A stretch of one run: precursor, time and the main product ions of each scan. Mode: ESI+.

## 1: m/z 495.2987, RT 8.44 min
95.0528 (1), 135.1154 (1), 184.0706 (1), 242.2847 (1), 268.2983 (1), 296.3304 (1), 311.2900 (1), 363.2067 (1), 474.3956 (1), 492.4015 (2), 492.5516 (1), 493.3955 (1), 495.2983 (100)

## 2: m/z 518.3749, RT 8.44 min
249.0660 (10), 305.1309 (32), 306.1352 (8), 361.1928 (100), 362.1960 (21), 363.1953 (4), 417.2544 (32), 418.2586 (10), 473.3208 (8), 474.3230 (2)

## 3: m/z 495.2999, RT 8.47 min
121.1044 (4), 134.0607 (4), 153.0399 (4), 178.1266 (6), 201.1685 (6), 210.0923 (5), 233.1229 (4), 240.2611 (5), 259.1372 (5), 270.3120 (5), 300.3192 (4), 311.2051 (5), 326.8027 (6), 327.3660 (5), 342.2789 (5), 343.1600 (5), 348.2782 (6), 355.1530 (4), 415.1897 (5), 431.3993 (5), 452.3272 (5), 453.3304 (6), 492.2470 (4), 492.5049 (5), 493.3290 (13), 493.4022 (8), 493.5441 (6), 495.2958 (100)

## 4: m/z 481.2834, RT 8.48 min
328.3598 (1), 481.2844 (100)

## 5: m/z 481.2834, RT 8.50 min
228.2657 (1), 328.3596 (1), 481.2832 (100)

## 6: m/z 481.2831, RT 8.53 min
101.0613 (4), 123.1208 (6), 156.1777 (3), 180.1358 (5), 223.2323 (3), 228.2303 (6), 228.2679 (13), 255.2442 (3), 256.2987 (16), 257.3081 (4), 267.2574 (3), 275.1186 (5), 284.3358 (7), 310.3482 (7), 311.2883 (3), 311.3499 (4), 312.3475 (4), 322.3440 (3), 323.3462 (6), 328.3587 (35), 329.3609 (5), 336.3640 (4), 356.3850 (4), 368.3503 (8), 382.3676 (8), 383.3741 (5), 392.4282 (4), 481.2838 (100)

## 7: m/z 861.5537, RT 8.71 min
149.0605 (11), 163.1115 (12), 219.1729 (10), 259.1718 (20), 267.1218 (9), 278.2207 (7), 415.1757 (100), 416.1815 (28), 417.1876 (7), 441.2976 (12), 471.2390 (87), 472.2382 (34), 527.3000 (89), 528.3110 (24), 529.3071 (6), 563.2374 (11), 564.2330 (16), 581.2296 (11), 582.2334 (7), 619.2910 (10), 620.2897 (11), 637.3029 (6), 675.3595 (15), 676.3506 (8), 731.4215 (14), 858.1827 (8), 859.1810 (10), 861.5613 (21)

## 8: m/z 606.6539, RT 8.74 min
261.1805 (2), 267.2643 (8), 291.1142 (4), 296.3287 (4), 298.3133 (2), 323.3321 (7), 324.3367 (2), 338.3735 (2), 347.1830 (7), 352.3951 (4), 353.3926 (2), 364.4180 (2), 368.3864 (3), 383.1496 (2), 403.2300 (2), 439.1994 (10), 440.2068 (5), 495.2647 (46), 496.2747 (17), 497.2834 (2), 551.3261 (18), 552.3236 (7), 553.3262 (2), 590.6121 (2), 603.4335 (3), 604.4264 (3), 604.6922 (3), 606.6557 (100)

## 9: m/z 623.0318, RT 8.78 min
269.9369 (5), 289.9423 (6), 331.9543 (13), 333.9488 (4), 351.9608 (7), 353.9576 (4), 373.9619 (4), 391.9730 (4), 393.9695 (23), 395.9668 (5), 413.9766 (15), 415.9720 (13), 455.9859 (19), 457.9853 (7), 475.9940 (22), 477.9884 (42), 478.9876 (5), 540.0052 (100), 541.0092 (14), 558.0165 (34), 559.0201 (4), 620.7054 (10), 623.0321 (94)

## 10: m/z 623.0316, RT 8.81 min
204.9735 (4), 289.9441 (5), 291.9383 (4), 329.9573 (4), 331.9532 (11), 333.9486 (5), 351.9624 (9), 353.9552 (6), 373.9613 (4), 393.9698 (20), 395.9668 (5), 399.1371 (4), 413.9777 (11), 415.9706 (15), 455.1966 (6), 455.9860 (21), 457.9805 (7), 475.9926 (24), 477.9872 (36), 478.9901 (4), 511.2604 (5), 540.0057 (100), 541.0115 (9), 558.0164 (29), 620.7047 (10), 623.0330 (97)

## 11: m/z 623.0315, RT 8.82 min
245.9357 (4), 269.9390 (4), 289.9419 (6), 329.9604 (5), 331.9522 (13), 351.9593 (9), 353.9553 (6), 393.9707 (29), 413.9772 (15), 415.9733 (14), 455.2003 (4), 455.9879 (17), 457.9825 (5), 475.9929 (20), 477.9886 (34), 540.0051 (100), 541.0073 (13), 558.0165 (36), 620.7083 (8), 623.0323 (98)

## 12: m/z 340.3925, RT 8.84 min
114.0928 (1), 200.2060 (1), 298.3036 (1), 320.3256 (1), 338.3419 (3), 340.3922 (100)

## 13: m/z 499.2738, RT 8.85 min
101.0773 (3), 141.0501 (3), 152.0419 (3), 157.1005 (4), 175.0113 (3), 189.0870 (3), 191.1817 (4), 200.1487 (3), 213.1788 (3), 216.1393 (4), 232.0688 (3), 232.1776 (3), 240.2732 (5), 242.2739 (3), 265.2507 (3), 282.3319 (3), 300.3202 (5), 330.2743 (3), 365.8279 (3), 429.3212 (3), 443.3274 (3), 453.3236 (6), 455.3209 (9), 456.3279 (4), 496.5358 (10), 497.3987 (6), 497.5536 (9), 499.2766 (100)

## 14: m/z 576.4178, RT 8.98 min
139.1115 (3), 251.0455 (7), 270.3142 (3), 277.2160 (3), 307.1085 (42), 308.1124 (5), 326.3774 (3), 363.1700 (100), 364.1785 (18), 365.1758 (3), 419.2301 (46), 420.2346 (11), 421.2401 (2), 475.2980 (10), 476.3041 (5)

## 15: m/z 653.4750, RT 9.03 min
120.0841 (5), 123.1205 (9), 133.1092 (4), 162.1343 (7), 163.1040 (3), 205.1907 (4), 219.2266 (4), 266.1359 (4), 269.0966 (4), 285.2011 (4), 297.2495 (4), 303.2498 (3), 317.1541 (3), 317.2056 (60), 318.2127 (20), 337.2660 (11), 338.2826 (4), 373.2417 (8), 374.2393 (5), 395.1926 (3), 439.2405 (4), 551.3329 (5), 553.3438 (3), 650.4625 (7), 650.6848 (4), 650.7385 (6), 651.7546 (5), 653.4774 (100)

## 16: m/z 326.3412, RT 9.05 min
98.1077 (1), 99.0951 (1), 108.0547 (1), 123.1169 (1), 180.0773 (1), 183.0810 (1), 200.2027 (1), 201.1642 (1), 212.2016 (1), 215.1863 (1), 241.1197 (1), 262.0530 (1), 280.2997 (2), 282.3163 (23), 283.2545 (1), 283.3206 (8), 286.3065 (1), 308.3271 (2), 324.3235 (4), 326.3400 (100)

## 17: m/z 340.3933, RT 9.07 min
95.0923 (1), 96.0787 (1), 97.1006 (1), 98.0971 (1), 100.0777 (1), 109.1021 (3), 110.0968 (1), 111.1108 (1), 113.0990 (1), 138.1324 (2), 149.1331 (1), 150.1038 (1), 151.1143 (1), 173.0336 (1), 198.1863 (1), 253.1300 (1), 256.2619 (1), 258.1451 (1), 261.2616 (1), 285.2197 (1), 292.2987 (1), 297.3273 (1), 300.3046 (2), 320.3332 (7), 321.3360 (1), 322.3432 (1), 338.3412 (33), 340.3922 (100)

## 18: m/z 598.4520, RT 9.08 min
121.1000 (7), 123.0911 (5), 133.0951 (5), 155.1528 (5), 159.1271 (6), 177.0571 (5), 221.1185 (5), 221.2219 (5), 264.2722 (5), 300.2828 (5), 300.3036 (7), 317.2101 (100), 318.2138 (29), 319.2258 (8), 321.2374 (17), 322.2457 (6), 340.3495 (11), 340.3909 (5), 341.2008 (9), 427.3166 (15), 429.3235 (9), 433.2298 (5), 537.6168 (5), 594.6769 (6), 595.4918 (7), 595.6807 (30), 596.5924 (5), 598.4545 (97)

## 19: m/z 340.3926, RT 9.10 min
95.0916 (1), 96.0824 (2), 110.0987 (2), 135.1152 (1), 269.1322 (2), 296.3325 (1), 320.3314 (4), 321.3283 (2), 338.3400 (49), 340.3931 (100)

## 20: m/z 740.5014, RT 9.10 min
276.2723 (27), 331.1913 (16), 368.3503 (17), 403.2029 (16), 418.2207 (13), 459.2640 (12), 474.2816 (20), 479.2325 (19), 510.2457 (14), 527.2530 (49), 528.2662 (21), 535.3031 (40), 536.3030 (37), 537.3064 (13), 545.2669 (13), 575.4647 (21), 583.3188 (100), 584.3316 (29), 591.3628 (58), 592.3541 (22), 601.5019 (13), 639.3834 (70), 640.3902 (45), 641.3937 (37), 647.4159 (88), 648.4257 (55), 695.4436 (81), 696.4603 (27)

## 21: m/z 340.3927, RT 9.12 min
96.0835 (4), 320.3313 (5), 338.2878 (4), 338.3411 (100)

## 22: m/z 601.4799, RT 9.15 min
107.0854 (1), 123.1145 (1), 133.0575 (1), 142.1257 (2), 219.1818 (2), 239.1440 (1), 243.2056 (2), 248.2044 (1), 249.2017 (2), 251.1387 (2), 300.3334 (1), 317.2414 (2), 319.2227 (29), 320.2300 (6), 321.2406 (7), 322.2405 (4), 363.1935 (2), 397.2417 (2), 399.2126 (2), 411.3589 (4), 430.3947 (1), 471.4237 (2), 486.2093 (1), 567.4246 (1), 598.4583 (1), 599.3934 (2), 599.5032 (5), 601.4794 (100)

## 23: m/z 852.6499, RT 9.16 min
143.0880 (10), 163.1124 (64), 164.1157 (17), 203.0935 (9), 213.0934 (26), 219.1741 (77), 220.1780 (17), 249.1375 (11), 250.1331 (10), 269.1907 (10), 299.0514 (9), 355.0638 (9), 371.2568 (46), 383.2619 (86), 384.2608 (17), 387.2419 (10), 471.2809 (15), 477.2972 (17), 478.2945 (9), 489.2992 (80), 490.3059 (22), 491.3208 (9), 545.3600 (100), 546.3646 (51), 583.3431 (30), 601.4224 (65), 602.4338 (28), 852.6428 (81)

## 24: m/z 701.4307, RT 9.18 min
701.4304 (100), 701.5660 (1)

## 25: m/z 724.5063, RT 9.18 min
206.1889 (18), 234.2197 (16), 439.2055 (23), 455.1914 (8), 493.2477 (26), 495.2638 (27), 496.2664 (11), 511.2614 (54), 512.2697 (15), 544.5153 (8), 549.3127 (76), 550.3174 (23), 551.3265 (28), 552.3323 (8), 567.3223 (65), 568.3253 (28), 605.3759 (100), 606.3808 (32), 607.3806 (17), 608.3929 (8), 623.3878 (81), 624.3913 (27), 661.4398 (85), 662.4419 (35), 663.4532 (10), 679.4476 (82), 680.4529 (35), 681.4520 (8)

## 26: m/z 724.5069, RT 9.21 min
114.0927 (7), 145.1072 (11), 234.2234 (7), 354.4090 (16), 357.3991 (9), 383.1400 (8), 439.2117 (7), 493.2439 (17), 495.2675 (24), 496.2577 (9), 511.2597 (45), 512.2672 (14), 549.3147 (39), 550.3176 (16), 551.2849 (7), 551.3306 (16), 567.3201 (48), 568.3248 (19), 605.3758 (65), 606.3793 (17), 623.3936 (51), 624.3887 (23), 633.4061 (8), 661.4349 (100), 662.4439 (27), 663.4496 (13), 679.4482 (35), 680.4533 (21)

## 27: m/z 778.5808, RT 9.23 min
496.3217 (1), 778.5809 (100)

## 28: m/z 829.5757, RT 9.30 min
203.0688 (4), 219.1724 (7), 243.1358 (8), 244.1281 (5), 354.3994 (11), 365.1708 (6), 530.3718 (7), 592.4206 (8), 687.4445 (7), 688.4544 (5), 715.4314 (11), 716.4352 (17), 717.4496 (25), 718.4578 (9), 726.5300 (6), 727.5093 (8), 739.4763 (4), 754.4916 (21), 755.5029 (100), 756.5062 (62), 757.5077 (17), 758.5305 (6), 773.5198 (15), 774.5275 (6), 811.5496 (6), 812.5775 (8), 813.5638 (6), 829.5744 (47)

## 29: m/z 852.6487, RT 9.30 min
97.0663 (15), 163.1062 (16), 203.1354 (10), 219.1762 (92), 238.0986 (9), 249.1277 (9), 307.2011 (9), 323.2018 (67), 324.1998 (17), 343.1687 (17), 356.0725 (11), 363.2678 (17), 399.2328 (12), 400.2390 (13), 417.2403 (16), 471.2797 (14), 472.2996 (9), 473.3029 (100), 474.3133 (26), 509.2657 (26), 510.2852 (23), 529.3647 (74), 530.3724 (42), 566.3364 (16), 569.4343 (29), 570.4414 (17), 622.4077 (11), 623.4259 (10)

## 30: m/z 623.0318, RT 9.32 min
247.9306 (4), 269.9363 (4), 287.9475 (6), 289.9442 (8), 290.9247 (8), 329.9571 (4), 331.9547 (15), 333.9512 (4), 351.9605 (6), 353.9539 (8), 373.9647 (4), 391.9763 (4), 393.9698 (16), 395.9659 (7), 413.9733 (15), 415.9723 (14), 416.9654 (3), 455.9873 (17), 457.9851 (8), 475.9919 (20), 477.9889 (41), 478.9911 (4), 540.0058 (98), 541.0092 (9), 558.0158 (31), 559.0166 (4), 620.7039 (20), 623.0312 (100)

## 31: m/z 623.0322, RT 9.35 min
204.9757 (4), 269.9403 (7), 289.9423 (5), 290.9300 (5), 291.9398 (7), 331.9524 (11), 333.9492 (5), 351.9642 (8), 353.9547 (6), 373.9671 (4), 393.9713 (20), 413.9739 (15), 415.9685 (16), 455.9880 (16), 457.9820 (4), 475.9958 (24), 477.9889 (38), 478.9853 (5), 540.0069 (92), 541.0104 (14), 558.0168 (32), 559.0218 (3), 620.7061 (18), 623.0324 (100)

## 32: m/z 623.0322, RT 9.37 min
125.9921 (6), 245.9387 (5), 267.9387 (5), 269.9395 (4), 287.9478 (6), 289.9425 (7), 290.9265 (5), 291.9365 (4), 329.9578 (5), 331.9542 (11), 351.9609 (9), 373.9640 (6), 393.9715 (24), 395.9656 (4), 413.9751 (11), 415.9707 (13), 455.9867 (18), 457.9836 (7), 475.9939 (23), 477.9887 (38), 478.9936 (5), 494.0054 (5), 540.0067 (100), 541.0089 (12), 558.0169 (36), 559.0203 (5), 620.7111 (19), 623.0318 (92)

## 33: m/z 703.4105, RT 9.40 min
121.0667 (4), 124.0800 (5), 163.1468 (5), 183.0984 (4), 194.1138 (4), 225.1611 (5), 255.1383 (4), 259.1837 (4), 277.0692 (11), 318.2005 (5), 391.2789 (4), 483.2263 (16), 484.2379 (6), 497.2791 (7), 589.3041 (8), 619.4493 (4), 631.3024 (5), 632.3160 (4), 645.3672 (19), 655.3403 (8), 671.3843 (100), 672.3876 (36), 673.3678 (5), 673.4032 (9), 685.3982 (8), 686.4045 (5), 701.4310 (6), 703.4075 (23)

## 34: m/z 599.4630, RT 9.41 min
97.1037 (14), 107.0835 (6), 123.1186 (7), 124.0753 (8), 128.0714 (6), 138.0516 (5), 141.0876 (6), 169.0783 (5), 257.0780 (6), 277.1945 (7), 285.3325 (6), 305.2516 (6), 312.3286 (8), 317.1605 (8), 317.2081 (53), 318.2100 (19), 332.1344 (6), 378.4074 (6), 393.3021 (6), 402.2346 (6), 432.3607 (7), 569.4404 (5), 596.5840 (8), 596.6343 (10), 597.4702 (9), 597.5145 (8), 597.6217 (7), 599.4631 (100)

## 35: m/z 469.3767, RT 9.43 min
98.0607 (8), 104.9688 (25), 107.0851 (6), 145.1018 (6), 173.0971 (7), 177.1641 (6), 191.1798 (8), 203.1792 (12), 213.1548 (7), 227.1833 (6), 233.2495 (6), 236.2014 (7), 247.2338 (11), 287.1739 (100), 288.1809 (8), 305.1795 (13), 312.3564 (8), 336.3575 (11), 352.3091 (6), 352.3747 (7), 357.3866 (9), 375.2969 (6), 384.9671 (6), 410.4077 (8), 411.4004 (10), 420.3737 (7), 466.4978 (8), 467.3724 (19)

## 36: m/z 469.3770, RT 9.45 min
104.9750 (33), 121.1070 (8), 123.1215 (11), 128.1437 (8), 135.1254 (8), 169.0967 (10), 173.1287 (8), 191.1782 (7), 215.1088 (8), 230.2003 (8), 266.1497 (7), 287.1728 (100), 288.1791 (28), 294.2792 (10), 297.0222 (7), 305.2090 (8), 329.2255 (7), 356.3901 (9), 384.3618 (9), 396.4327 (10), 409.3509 (9), 411.3238 (8), 416.4023 (8), 419.3820 (9), 425.3870 (8), 466.5294 (10), 467.3725 (7), 467.4035 (20)

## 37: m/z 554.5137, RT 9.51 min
112.1021 (6), 150.0660 (5), 177.1569 (5), 252.2683 (52), 254.2523 (5), 264.2675 (100), 265.2684 (25), 267.2665 (8), 272.3004 (5), 282.2779 (32), 283.2987 (5), 284.3221 (5), 285.0197 (4), 296.3313 (57), 297.3315 (19), 299.3197 (5), 300.3239 (13), 324.3384 (5), 355.0632 (5), 496.3280 (5), 509.3764 (5), 510.3934 (5), 511.3943 (5), 517.3522 (4), 518.4919 (4), 534.5923 (11), 551.6147 (22), 552.6069 (56)

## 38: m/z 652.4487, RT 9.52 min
327.0765 (3), 383.1392 (13), 439.2025 (37), 440.2079 (10), 495.2667 (100), 496.2694 (26), 497.2708 (10), 551.3284 (50), 552.3318 (18), 553.3363 (4), 607.3936 (20), 608.3903 (9), 649.7419 (3)

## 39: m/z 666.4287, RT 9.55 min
95.0877 (2), 208.1693 (2), 251.0448 (2), 300.3361 (4), 301.2152 (2), 327.0734 (3), 383.1348 (7), 384.1467 (4), 439.2006 (54), 440.2050 (12), 495.1767 (3), 495.2647 (100), 496.2693 (29), 497.2804 (7), 498.2763 (4), 551.3290 (41), 552.3307 (20), 553.3398 (3), 607.3879 (14), 608.4100 (4), 609.3948 (2), 622.0275 (9), 629.3715 (67), 662.7198 (2), 663.7138 (4), 664.7261 (5)

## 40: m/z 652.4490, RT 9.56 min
110.1067 (2), 122.1075 (2), 166.1044 (3), 181.0778 (3), 221.1502 (3), 283.3135 (2), 312.2959 (2), 327.0836 (3), 328.3572 (3), 363.1715 (3), 383.1423 (14), 439.2010 (42), 440.2051 (13), 495.2653 (100), 496.2695 (32), 497.2726 (9), 551.3288 (41), 552.3350 (23), 592.6743 (2), 607.3322 (2), 607.3940 (14), 608.3956 (5), 609.4064 (6), 633.6318 (2), 648.7524 (4), 649.4358 (2), 649.7441 (11), 650.6860 (4)

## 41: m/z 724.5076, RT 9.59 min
149.0958 (3), 181.0834 (3), 310.3046 (3), 344.2335 (2), 377.3258 (4), 399.1360 (4), 419.1703 (4), 455.1949 (14), 456.1983 (3), 511.1948 (3), 511.2594 (100), 512.2640 (26), 513.2706 (6), 567.3233 (100), 568.3246 (44), 569.3323 (7), 623.2972 (5), 623.3872 (94), 624.3943 (33), 625.3992 (5), 626.3879 (3), 679.3655 (3), 679.4495 (72), 680.3621 (3), 680.4517 (33), 681.4540 (10), 685.4466 (5), 724.5098 (3)

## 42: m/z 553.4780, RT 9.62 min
107.0880 (2), 109.1007 (2), 163.1490 (1), 223.0636 (4), 252.1943 (2), 254.2471 (3), 267.2711 (6), 270.3147 (3), 296.2624 (2), 296.3290 (11), 298.3430 (2), 299.3113 (3), 300.2907 (2), 300.3301 (1), 315.2288 (2), 316.2743 (1), 339.3864 (2), 340.3801 (1), 385.2790 (3), 439.3819 (2), 460.8433 (2), 471.4090 (2), 550.5822 (7), 550.6357 (8), 551.6306 (11), 553.4804 (100)

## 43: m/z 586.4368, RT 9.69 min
282.1646 (3), 306.1230 (4), 324.2058 (2), 362.1862 (18), 363.1888 (3), 418.2501 (51), 419.2508 (15), 474.3115 (100), 475.3171 (33), 476.3177 (6), 530.3746 (24), 531.3785 (11), 586.4377 (9)

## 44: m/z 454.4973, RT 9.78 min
282.3134 (13), 300.3245 (100), 301.3258 (23), 328.3525 (4), 329.3610 (3), 338.3751 (4), 356.3829 (3)

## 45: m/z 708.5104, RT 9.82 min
123.1191 (5), 300.3260 (4), 307.1029 (7), 363.1730 (53), 364.1734 (13), 365.1628 (3), 383.1400 (10), 384.1435 (7), 419.2322 (32), 420.2390 (7), 439.2001 (48), 440.2098 (21), 475.2938 (13), 476.2977 (7), 495.2653 (77), 496.2172 (3), 496.2704 (28), 551.2695 (3), 551.3262 (100), 552.3298 (37), 553.3369 (8), 607.3091 (3), 607.3906 (45), 608.3928 (16), 609.3970 (4), 663.4557 (11), 664.4540 (4), 665.4701 (7)

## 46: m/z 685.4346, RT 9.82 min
117.0931 (2), 147.1138 (2), 189.0809 (1), 228.0952 (1), 277.2180 (2), 309.1083 (2), 325.2289 (1), 334.2735 (1), 361.2645 (3), 367.1565 (2), 403.2362 (1), 417.3220 (2), 423.2076 (5), 424.2076 (2), 441.1527 (2), 441.2124 (2), 497.2799 (28), 498.2791 (7), 499.3032 (2), 517.2797 (1), 573.3082 (4), 575.3147 (2), 586.4421 (1), 629.3675 (12), 630.3851 (8), 631.3845 (2), 683.5980 (2), 685.4355 (100)

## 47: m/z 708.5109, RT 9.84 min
124.0933 (3), 126.1373 (2), 177.1691 (3), 300.3328 (2), 301.3017 (3), 363.1765 (3), 378.2729 (3), 383.1368 (11), 419.2346 (7), 439.0605 (2), 439.2014 (62), 440.2020 (20), 475.2975 (2), 495.2642 (92), 496.2649 (24), 551.2643 (7), 551.3259 (100), 552.3319 (44), 553.3312 (7), 554.3527 (3), 607.3870 (50), 608.3947 (27), 609.3609 (2), 609.4052 (7), 663.4541 (13), 664.4594 (5), 665.4534 (2), 706.4220 (2)

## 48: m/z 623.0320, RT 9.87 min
125.9932 (5), 247.9390 (6), 287.9444 (6), 289.9417 (11), 291.9410 (7), 309.9536 (6), 311.9536 (5), 329.9617 (5), 331.9562 (21), 351.9628 (17), 353.9656 (5), 373.9644 (6), 393.9721 (23), 394.9796 (6), 413.9713 (16), 415.9720 (10), 455.9828 (15), 457.9811 (9), 475.9915 (20), 477.9886 (48), 478.9900 (8), 540.0062 (100), 541.0165 (12), 558.0157 (22), 559.0219 (6), 620.6318 (6), 620.7029 (48), 623.0315 (88)

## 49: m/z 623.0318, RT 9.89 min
268.9289 (6), 269.9412 (5), 289.9440 (11), 290.9263 (5), 291.9365 (13), 300.3288 (6), 309.9513 (5), 329.9649 (4), 331.9581 (13), 333.9561 (8), 340.4083 (5), 352.0146 (5), 353.9549 (10), 391.9702 (5), 393.9709 (26), 413.9767 (8), 415.9730 (20), 455.9823 (18), 457.9677 (5), 475.9904 (26), 476.9908 (4), 477.9903 (31), 540.0045 (100), 541.0056 (16), 558.0167 (41), 620.7034 (34), 621.4149 (6), 623.0310 (94)

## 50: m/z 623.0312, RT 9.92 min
204.9718 (5), 247.9299 (6), 248.9769 (5), 268.9890 (6), 285.9588 (5), 289.9432 (7), 290.9318 (5), 300.3217 (13), 331.9523 (10), 340.3939 (5), 393.9721 (19), 395.9635 (5), 399.1291 (5), 413.9792 (11), 415.9694 (15), 416.9762 (5), 455.9839 (19), 457.9914 (6), 475.9897 (21), 477.9830 (29), 520.0034 (5), 540.0057 (71), 541.0016 (13), 558.0129 (17), 559.0242 (8), 620.6522 (8), 620.7078 (38), 623.0287 (100)

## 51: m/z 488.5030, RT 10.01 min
95.0815 (42), 105.0703 (53), 107.0838 (44), 109.1021 (91), 111.0820 (37), 117.0714 (45), 129.0364 (38), 131.0878 (50), 138.1382 (38), 143.0483 (50), 148.1207 (40), 149.1318 (50), 175.1535 (48), 177.1656 (40), 187.1479 (47), 189.1704 (38), 191.0986 (40), 245.1258 (40), 288.2845 (42), 290.2910 (37), 315.3073 (38), 348.1208 (42), 473.3317 (42), 473.4284 (40), 485.3736 (43), 485.4239 (72), 486.3873 (100), 486.5150 (47)

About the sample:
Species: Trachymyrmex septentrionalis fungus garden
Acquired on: maXis
This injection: material: fungus garden; extract: dichloromethane:methanol 2:1; method: C18 reversed phase, ESI positive, maXis Q-TOF
Project: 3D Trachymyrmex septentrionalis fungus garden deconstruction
